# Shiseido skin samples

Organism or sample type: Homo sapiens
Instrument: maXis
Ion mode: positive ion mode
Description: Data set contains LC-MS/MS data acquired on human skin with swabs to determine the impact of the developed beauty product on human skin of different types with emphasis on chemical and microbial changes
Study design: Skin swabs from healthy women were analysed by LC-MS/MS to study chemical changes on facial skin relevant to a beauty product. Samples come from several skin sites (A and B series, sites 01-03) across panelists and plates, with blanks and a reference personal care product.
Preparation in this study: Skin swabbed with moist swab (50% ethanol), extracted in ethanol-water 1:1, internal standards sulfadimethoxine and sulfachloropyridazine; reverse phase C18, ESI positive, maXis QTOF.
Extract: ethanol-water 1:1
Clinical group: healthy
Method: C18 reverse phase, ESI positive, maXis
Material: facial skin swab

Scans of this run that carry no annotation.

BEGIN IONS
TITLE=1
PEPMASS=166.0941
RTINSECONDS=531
123.0788 15
124.0904 38
159.1560 4
166.0964 100
END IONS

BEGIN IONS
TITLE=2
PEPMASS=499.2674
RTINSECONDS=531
162.0481 32
231.9412 34
259.9394 27
284.8083 64
303.8299 24
305.2036 38
371.2110 27
384.7709 39
452.8439 27
497.2292 6
499.2715 100
END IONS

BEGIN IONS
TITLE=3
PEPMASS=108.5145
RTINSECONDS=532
108.0518 100
END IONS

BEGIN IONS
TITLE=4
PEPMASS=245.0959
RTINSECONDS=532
109.0827 74
124.0850 100
184.0237 47
196.1974 15
END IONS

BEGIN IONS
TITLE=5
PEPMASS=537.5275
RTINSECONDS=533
196.1284 3
281.2935 23
282.2773 97
283.2774 25
299.3053 18
300.3055 4
537.5341 100
END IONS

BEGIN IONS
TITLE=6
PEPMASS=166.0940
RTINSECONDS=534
80.9516 13
121.0455 3
124.0804 11
166.0953 100
END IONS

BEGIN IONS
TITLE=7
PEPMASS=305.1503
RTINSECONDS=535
209.9037 78
236.8891 58
267.9029 100
281.9207 23
286.8151 72
301.9563 36
303.1773 56
END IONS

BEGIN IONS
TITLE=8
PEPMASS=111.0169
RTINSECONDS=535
97.0097 100
END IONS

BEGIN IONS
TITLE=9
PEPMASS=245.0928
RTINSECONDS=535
124.0842 100
198.0444 38
198.0986 11
215.1150 62
END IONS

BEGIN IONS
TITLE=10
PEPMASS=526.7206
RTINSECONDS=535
190.8972 100
191.1234 5
192.8950 25
202.9003 27
203.0929 18
208.9099 46
301.0322 17
311.2459 8
421.3433 19
428.0988 22
436.7229 18
447.2781 15
456.7789 16
END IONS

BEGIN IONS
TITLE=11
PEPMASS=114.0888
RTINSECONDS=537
97.0820 24
114.0919 100
END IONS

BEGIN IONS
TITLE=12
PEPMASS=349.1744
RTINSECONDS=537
133.0767 90
137.0932 92
198.8781 27
238.0784 38
291.1452 58
292.0197 73
306.2531 58
333.3065 100
END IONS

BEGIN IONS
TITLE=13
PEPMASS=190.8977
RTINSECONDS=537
121.0772 100
135.1142 74
173.0828 58
END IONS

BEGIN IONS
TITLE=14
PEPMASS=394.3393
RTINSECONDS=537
91.0257 17
158.9635 9
231.1001 24
250.1588 11
251.1674 19
282.2197 26
296.1250 14
309.0708 18
322.2522 100
323.2585 35
324.2693 16
392.2728 14
END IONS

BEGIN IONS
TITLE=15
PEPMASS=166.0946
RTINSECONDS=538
106.0394 35
120.9621 17
124.0837 100
125.0768 38
138.0887 32
148.0874 28
166.0953 84
END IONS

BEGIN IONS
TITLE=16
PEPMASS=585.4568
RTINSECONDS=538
82.9418 17
142.9365 17
247.9738 11
248.8569 22
283.2083 16
309.2965 13
392.8077 17
419.7758 12
420.9562 11
528.2961 13
565.0377 12
577.6401 17
583.3301 15
585.4614 100
END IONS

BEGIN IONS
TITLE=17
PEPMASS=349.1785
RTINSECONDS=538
160.8980 13
180.8715 14
250.9738 7
349.1836 100
END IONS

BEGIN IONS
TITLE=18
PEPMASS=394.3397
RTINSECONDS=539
134.0897 2
134.1188 4
220.8404 3
225.0623 3
313.1971 2
321.2321 2
321.7834 1
322.2469 4
323.1874 1
323.2643 10
385.0431 3
392.0750 4
392.2508 1
394.3455 100
END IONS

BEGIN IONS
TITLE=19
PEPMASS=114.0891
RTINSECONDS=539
114.0592 15
114.0912 100
END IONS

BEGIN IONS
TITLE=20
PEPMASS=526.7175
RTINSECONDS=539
125.1302 21
184.8872 23
188.8889 4
190.9030 100
191.8996 12
208.9104 33
223.0052 15
226.9205 13
242.8475 16
303.1219 7
324.7994 19
378.8594 7
523.8593 26
524.3752 6
END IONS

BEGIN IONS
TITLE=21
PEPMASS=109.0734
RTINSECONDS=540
93.0446 7
109.0759 100
END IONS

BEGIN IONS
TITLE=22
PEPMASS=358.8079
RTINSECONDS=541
190.8935 100
208.9187 32
313.9775 33
327.7998 9
357.2882 54
END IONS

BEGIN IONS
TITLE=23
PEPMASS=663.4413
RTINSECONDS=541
133.0876 23
184.2098 20
270.1014 20
291.0328 20
327.0836 23
383.1442 20
439.2060 91
440.2053 28
495.2639 100
540.5344 25
551.3212 38
553.3430 23
607.4070 26
640.4401 19
END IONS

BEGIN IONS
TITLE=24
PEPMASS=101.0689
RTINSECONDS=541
101.0706 100
101.1198 15
101.4487 7
END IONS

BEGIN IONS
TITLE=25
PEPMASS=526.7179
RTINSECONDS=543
190.9021 100
191.1366 4
191.9031 24
192.0385 12
208.9068 10
226.9469 10
363.9618 7
402.7285 9
504.0628 6
END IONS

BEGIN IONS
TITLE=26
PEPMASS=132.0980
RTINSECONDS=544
86.0974 50
100.0030 17
115.9644 14
132.1008 100
END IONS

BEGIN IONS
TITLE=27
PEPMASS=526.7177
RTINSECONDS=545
153.0652 22
190.0472 22
190.8988 84
208.9122 100
210.9108 15
210.9329 32
221.1372 23
226.9495 16
349.8760 17
393.1470 21
504.8604 16
523.4277 18
524.4719 17
END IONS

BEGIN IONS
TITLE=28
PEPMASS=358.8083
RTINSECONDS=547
163.0706 25
190.9017 100
208.9091 33
217.0865 45
226.9198 40
341.1288 47
356.2903 29
357.1886 33
357.2455 29
END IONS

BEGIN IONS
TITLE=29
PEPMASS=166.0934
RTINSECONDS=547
124.0820 69
125.0829 100
END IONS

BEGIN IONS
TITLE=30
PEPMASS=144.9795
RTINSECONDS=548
121.9661 72
123.5818 5
131.9603 34
144.9809 100
END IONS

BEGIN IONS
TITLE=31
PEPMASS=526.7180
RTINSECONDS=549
80.9507 14
120.9785 17
162.9933 13
190.8999 100
208.9109 11
222.9888 17
288.8251 11
311.3754 4
356.0500 13
359.8524 12
376.1620 7
392.1463 5
416.7683 7
497.9923 14
END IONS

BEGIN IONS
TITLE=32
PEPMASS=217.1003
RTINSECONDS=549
177.0884 11
217.1029 100
END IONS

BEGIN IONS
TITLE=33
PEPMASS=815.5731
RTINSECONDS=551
164.9205 7
173.1123 5
239.1417 5
280.0876 5
309.2874 5
439.2873 11
565.3212 5
609.4190 8
700.4869 5
714.4023 5
746.9378 4
772.9860 6
813.6322 6
815.5802 100
END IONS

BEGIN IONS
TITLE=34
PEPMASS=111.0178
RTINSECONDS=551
100.0151 100
END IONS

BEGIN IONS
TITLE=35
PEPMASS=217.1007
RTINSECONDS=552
80.9471 12
189.9971 6
201.1057 5
217.1039 100
END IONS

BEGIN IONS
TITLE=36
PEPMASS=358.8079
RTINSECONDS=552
80.9497 19
184.0897 7
190.9022 100
190.9656 15
208.9157 20
240.9816 15
335.9878 3
342.0487 16
357.1833 12
END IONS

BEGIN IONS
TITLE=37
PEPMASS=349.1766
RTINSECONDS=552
186.8839 55
225.0938 100
239.1183 22
303.1281 92
END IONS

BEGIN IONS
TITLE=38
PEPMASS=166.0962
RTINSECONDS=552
96.0792 23
109.0755 17
112.0859 9
124.0877 18
148.0821 12
166.0979 100
END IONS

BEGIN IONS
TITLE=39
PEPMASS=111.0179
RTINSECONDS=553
98.9615 100
111.0195 76
END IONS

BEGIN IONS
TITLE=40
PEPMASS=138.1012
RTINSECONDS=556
137.1067 76
138.0494 16
138.0964 100
138.1426 10
END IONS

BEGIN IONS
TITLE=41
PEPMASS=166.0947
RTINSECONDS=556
80.9474 90
98.0978 65
108.0646 100
124.9544 28
125.0753 64
END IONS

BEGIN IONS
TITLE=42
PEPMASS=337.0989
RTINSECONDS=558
101.0597 25
294.1641 11
304.2676 20
321.2899 15
335.2186 19
337.0986 100
END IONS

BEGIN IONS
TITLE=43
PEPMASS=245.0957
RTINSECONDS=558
107.9680 15
124.0864 11
245.0952 100
END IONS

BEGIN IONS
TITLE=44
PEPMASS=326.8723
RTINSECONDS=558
123.0730 29
158.9622 100
160.9748 23
194.8662 28
200.0322 20
252.8737 16
256.8844 21
257.8884 21
258.8775 22
258.9570 23
262.9009 22
264.8776 31
279.9070 51
286.1057 14
END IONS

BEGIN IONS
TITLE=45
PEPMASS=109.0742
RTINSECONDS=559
99.5102 15
109.0747 100
END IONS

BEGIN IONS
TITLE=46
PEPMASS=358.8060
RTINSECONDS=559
196.8249 25
242.8883 60
314.7565 100
316.1139 94
357.2112 81
END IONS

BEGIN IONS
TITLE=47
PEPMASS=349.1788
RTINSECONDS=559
162.9058 9
280.0780 8
281.0028 11
305.1146 10
306.8268 13
349.1824 100
END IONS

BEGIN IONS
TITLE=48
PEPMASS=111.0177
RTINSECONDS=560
99.5106 16
99.5522 5
108.5190 100
END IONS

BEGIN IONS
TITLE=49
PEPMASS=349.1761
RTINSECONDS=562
227.2018 99
235.1349 24
280.1178 96
282.9667 100
END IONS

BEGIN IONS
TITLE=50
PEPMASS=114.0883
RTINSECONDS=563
113.0699 18
114.0694 45
114.0899 100
114.1277 22
END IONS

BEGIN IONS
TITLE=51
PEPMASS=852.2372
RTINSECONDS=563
266.9975 58
284.8110 40
299.0605 100
324.9862 44
355.0350 36
355.0659 98
356.0796 38
361.0288 39
371.1039 84
372.1098 38
373.0780 38
373.1129 49
429.0868 43
445.1287 43
END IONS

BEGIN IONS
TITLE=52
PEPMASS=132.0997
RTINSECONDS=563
91.5021 9
98.5973 4
99.5099 89
108.5158 100
111.5195 33
115.9716 23
116.0617 13
132.1027 42
END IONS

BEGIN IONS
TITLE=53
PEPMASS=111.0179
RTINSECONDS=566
110.0706 100
111.0163 20
111.0678 23
111.0913 61
END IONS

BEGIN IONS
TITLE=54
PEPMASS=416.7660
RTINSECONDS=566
80.9461 100
132.9897 16
165.0150 30
244.8573 17
247.0334 26
349.0390 25
370.7798 12
372.9143 28
387.1664 17
END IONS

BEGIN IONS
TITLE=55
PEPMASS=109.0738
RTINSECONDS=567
90.5033 10
109.0746 100
END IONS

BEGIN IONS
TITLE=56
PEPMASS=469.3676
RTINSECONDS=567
134.9998 17
203.1328 14
216.9359 13
257.9805 24
300.9433 14
305.1465 16
332.8582 18
387.2410 12
418.8091 11
419.2834 20
422.9883 33
424.8426 18
442.7997 10
469.3741 100
END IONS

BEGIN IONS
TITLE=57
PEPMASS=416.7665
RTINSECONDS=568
80.9474 100
90.9770 19
158.9679 22
190.9023 17
242.9266 31
END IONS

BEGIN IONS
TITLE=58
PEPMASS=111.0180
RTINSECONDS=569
97.0140 100
END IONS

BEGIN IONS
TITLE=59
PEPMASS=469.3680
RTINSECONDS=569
104.9701 31
107.9646 28
175.9515 27
263.1222 28
287.1747 100
290.9437 28
298.8624 34
299.0920 15
300.9149 17
325.1217 35
352.9532 15
407.8302 24
408.3048 39
424.7753 23
END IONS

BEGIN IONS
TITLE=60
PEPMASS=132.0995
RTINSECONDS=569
86.0966 100
109.8629 6
109.8815 6
109.9132 5
111.0204 29
116.9717 32
132.0990 53
END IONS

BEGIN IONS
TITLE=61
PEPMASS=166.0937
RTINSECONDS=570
124.0911 47
125.0763 89
125.1042 85
127.0825 100
138.1004 99
END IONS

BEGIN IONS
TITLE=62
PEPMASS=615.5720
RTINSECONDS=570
117.0917 7
165.1120 6
252.8872 5
379.1545 8
383.0028 8
384.7751 7
396.0920 5
448.9071 7
559.3751 6
566.9434 7
572.8602 5
597.5508 5
613.5084 7
615.5780 100
END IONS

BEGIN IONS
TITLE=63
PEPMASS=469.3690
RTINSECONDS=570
115.9614 15
143.0268 7
158.9674 12
205.1420 19
233.9045 12
243.0769 6
287.1689 26
303.8099 5
345.8187 8
426.1314 9
469.3759 100
END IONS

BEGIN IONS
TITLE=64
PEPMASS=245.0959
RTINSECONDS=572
107.9685 11
124.0837 14
165.9186 14
173.0673 13
176.9573 17
245.0961 100
END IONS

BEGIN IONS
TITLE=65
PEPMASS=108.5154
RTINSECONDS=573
107.9725 65
108.0811 85
108.5158 100
END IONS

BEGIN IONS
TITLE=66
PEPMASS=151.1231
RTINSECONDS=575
82.9419 74
110.0706 100
115.9618 48
123.0876 47
143.9697 66
END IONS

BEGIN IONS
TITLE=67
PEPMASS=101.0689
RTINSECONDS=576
101.0697 100
END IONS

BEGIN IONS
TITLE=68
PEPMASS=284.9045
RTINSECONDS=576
80.9416 46
158.9557 8
219.8858 84
243.8765 24
243.9405 39
256.9219 40
261.8828 58
262.9012 42
265.0942 11
279.9084 100
280.9000 33
281.9055 52
END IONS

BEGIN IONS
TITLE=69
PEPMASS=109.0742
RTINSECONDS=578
109.0768 100
END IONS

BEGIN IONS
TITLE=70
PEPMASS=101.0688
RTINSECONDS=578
101.0698 100
END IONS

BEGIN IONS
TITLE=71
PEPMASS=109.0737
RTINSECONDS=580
92.1010 5
109.0756 100
END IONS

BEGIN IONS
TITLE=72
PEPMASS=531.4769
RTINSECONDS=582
125.0972 6
142.9382 16
196.8648 8
226.9495 22
227.9541 8
274.2585 9
294.9533 11
329.9836 4
333.2565 8
366.9724 6
377.9148 7
511.2852 5
513.2862 5
531.4807 100
END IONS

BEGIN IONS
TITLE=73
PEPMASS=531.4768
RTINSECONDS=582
158.9636 69
206.8928 69
226.8803 34
226.9492 100
230.8727 48
291.1385 40
294.9399 83
302.8453 28
336.9655 35
338.1103 34
387.0521 46
413.1646 40
465.3478 43
528.9851 29
END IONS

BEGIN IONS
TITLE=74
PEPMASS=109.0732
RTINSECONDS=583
108.0856 21
109.0744 100
109.1162 14
END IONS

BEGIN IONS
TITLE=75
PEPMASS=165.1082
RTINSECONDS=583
80.9459 52
96.9230 54
118.9648 57
124.0908 100
END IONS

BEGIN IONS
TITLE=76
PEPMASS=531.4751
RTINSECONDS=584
140.0632 46
142.9341 30
162.0517 36
226.9514 100
252.8765 31
262.9617 17
294.9403 27
365.9788 13
392.9748 24
511.3042 34
529.5684 12
END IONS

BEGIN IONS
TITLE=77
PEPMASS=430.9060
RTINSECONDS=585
90.9736 23
128.9539 33
196.9790 17
203.0985 19
215.0553 23
226.9506 100
227.0248 21
248.9976 20
260.9308 34
294.9428 42
345.1209 22
363.9059 16
429.2327 37
429.2783 14
END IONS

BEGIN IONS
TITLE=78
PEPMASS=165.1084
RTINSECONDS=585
96.9229 26
125.0800 100
END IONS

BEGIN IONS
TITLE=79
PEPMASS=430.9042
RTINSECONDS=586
90.9765 100
91.9806 62
198.9961 32
208.9077 32
222.9717 35
224.9674 42
238.9038 52
371.2440 39
374.1834 48
395.2324 43
414.9705 32
415.2729 41
429.2728 52
429.3183 81
END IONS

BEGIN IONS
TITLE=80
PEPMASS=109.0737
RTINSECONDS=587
109.0751 100
END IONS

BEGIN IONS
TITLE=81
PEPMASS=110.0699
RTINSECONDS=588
91.0088 10
97.0159 35
110.0715 100
END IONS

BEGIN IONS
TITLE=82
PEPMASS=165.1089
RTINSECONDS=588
83.0619 54
124.0825 16
148.0801 40
165.1113 100
END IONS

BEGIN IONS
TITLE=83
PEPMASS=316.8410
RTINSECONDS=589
80.9477 100
105.0708 28
148.9722 21
158.9621 15
184.9330 23
211.0914 5
227.2251 26
229.1037 18
315.1732 26
END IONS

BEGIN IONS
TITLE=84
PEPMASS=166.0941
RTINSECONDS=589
80.9468 4
106.0675 18
120.9666 19
124.0855 40
125.0835 5
126.0714 18
139.0985 20
166.0977 100
END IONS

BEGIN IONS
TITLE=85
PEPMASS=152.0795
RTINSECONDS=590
118.9711 100
124.0887 47
134.0720 55
END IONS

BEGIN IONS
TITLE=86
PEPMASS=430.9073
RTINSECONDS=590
80.9497 28
158.9620 42
207.0736 26
226.9514 100
227.1842 21
314.1204 9
326.8708 14
349.9597 19
363.9242 21
372.8696 9
376.0642 11
428.2322 12
429.2397 27
429.2819 23
END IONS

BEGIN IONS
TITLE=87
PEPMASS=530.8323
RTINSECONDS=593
90.9768 20
208.8916 8
226.9521 100
227.9550 7
268.9560 6
270.8264 8
274.8303 6
294.9423 9
304.9746 5
356.8169 6
362.9304 6
369.2182 8
394.9737 7
421.7884 7
END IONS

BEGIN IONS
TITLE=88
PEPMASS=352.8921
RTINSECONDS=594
80.9667 19
128.0421 21
149.0582 19
158.9583 8
183.0319 16
216.9215 100
226.9480 40
302.8155 8
351.2036 21
END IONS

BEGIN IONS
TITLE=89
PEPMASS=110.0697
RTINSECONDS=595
91.0548 13
110.0717 100
END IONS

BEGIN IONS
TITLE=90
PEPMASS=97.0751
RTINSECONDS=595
97.0391 15
97.0756 100
END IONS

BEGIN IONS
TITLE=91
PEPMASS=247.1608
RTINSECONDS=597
124.0862 100
125.0902 7
148.0868 10
165.1052 3
206.1364 5
210.8880 3
END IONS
